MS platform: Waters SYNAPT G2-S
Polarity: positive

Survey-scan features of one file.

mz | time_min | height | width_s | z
444.3017 | 8.64 | 3.4e3 | 48 | -
533.3651 | 8.71 | 1.1e6 | 18 | 1
577.3911 | 8.71 | 1.0e6 | 18 | 1
621.4172 | 8.71 | 7.0e5 | 13 | 1
665.4433 | 8.71 | 4.1e5 | 13 | 1
572.4357 | 8.71 | 1.9e5 | 18 | -
709.4694 | 8.71 | 1.9e5 | 13 | -
549.3390 | 8.71 | 1.6e5 | 18 | 1
616.4617 | 8.71 | 1.4e5 | 13 | -
660.4879 | 8.71 | 8.2e4 | 13 | -
269.2089 | 8.71 | 4.9e4 | 21 | -
725.4431 | 8.71 | 4.9e4 | 18 | -
704.5137 | 8.71 | 4.3e4 | 18 | -
177.1125 | 8.71 | 1.3e4 | 13 | -
221.1386 | 8.71 | 6.2e3 | 18 | -
401.2869 | 8.77 | 1.5e6 | 16 | 1
445.3131 | 8.77 | 1.3e6 | 16 | 1
357.2610 | 8.77 | 9.9e5 | 16 | 1
489.3391 | 8.77 | 8.9e5 | 13 | 1
313.2350 | 8.77 | 3.0e5 | 16 | -
547.3574 | 8.77 | 1.8e5 | 16 | -
423.3312 | 8.77 | 1.1e5 | 16 | -
505.3126 | 8.77 | 1.0e5 | 16 | 1
379.3051 | 8.77 | 1.0e5 | 16 | -
461.2866 | 8.77 | 8.7e4 | 16 | 1
335.2789 | 8.77 | 7.2e4 | 21 | -
424.3626 | 8.77 | 6.5e4 | 16 | -
417.2607 | 8.77 | 5.1e4 | 16 | -
380.3365 | 8.77 | 3.3e4 | 16 | -
373.2350 | 8.77 | 3.1e4 | 21 | -
133.0863 | 8.77 | 1.9e4 | 26 | -
504.3081 | 8.77 | 1.8e4 | 13 | -
363.2892 | 8.77 | 1.6e4 | 16 | -
195.1230 | 8.77 | 1.5e4 | 21 | -
239.1490 | 8.77 | 1.2e4 | 21 | -
283.1749 | 8.77 | 1.1e4 | 21 | -
124.9648 | 8.77 | 4.1e3 | 132 | -
466.2893 | 8.77 | 2.5e3 | 26 | -
303.2317 | 8.85 | 1.5e4 | 13 | -
343.2245 | 8.85 | 3.5e3 | 26 | -
